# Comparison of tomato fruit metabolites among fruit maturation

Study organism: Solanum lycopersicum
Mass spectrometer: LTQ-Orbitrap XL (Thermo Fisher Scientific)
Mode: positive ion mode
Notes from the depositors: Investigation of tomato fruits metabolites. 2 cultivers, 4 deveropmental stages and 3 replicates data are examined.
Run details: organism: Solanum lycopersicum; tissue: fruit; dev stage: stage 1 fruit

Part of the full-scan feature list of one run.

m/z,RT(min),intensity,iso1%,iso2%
199.151,1.47,3.7e4,-,-
428.027,1.47,3.7e4,-,-
369.129,1.47,3.6e4,-,-
658.151,1.47,3.0e4,-,-
504.132,1.47,3.0e4,-,-
183.078,1.49,1.0e5,-,-
577.704,1.49,1.0e5,-,-
182.091,1.49,9.4e4,-,-
577.648,1.49,6.7e4,-,-
793.516,1.49,4.1e4,-,-
132.065,1.49,3.7e4,-,-
199.187,1.49,3.6e4,-,-
420.259,1.49,3.2e4,-,-
796.676,1.49,2.9e4,-,-
577.745,1.51,1.2e5,-,-
313.176,1.51,7.2e4,-,-
182.095,1.51,6.6e4,-,-
577.688,1.51,5.9e4,-,-
577.717,1.51,5.2e4,-,-
175.119,1.51,4.3e4,-,-
577.797,1.51,3.6e4,-,-
132.166,1.51,3.2e4,-,-
327.035,1.53,9.6e4,-,-
307.186,1.53,8.4e4,-,-
577.780,1.53,5.1e4,-,-
132.279,1.53,4.7e4,-,-
411.044,1.53,3.1e4,-,-
276.108,1.55,9.5e4,-,-
133.109,1.55,7.5e4,-,-
457.042,1.55,3.1e4,-,-
327.040,1.57,9.6e4,-,-
362.086,1.57,3.3e4,-,-
206.026,1.57,3.1e4,-,-
219.027,1.60,9.6e4,-,-
577.941,1.60,5.2e4,-,-
262.998,1.60,5.1e4,-,-
139.050,1.60,4.1e4,-,-
213.112,1.60,3.2e4,-,-
328.125,1.62,9.1e4,-,-
241.155,1.62,8.0e4,-,-
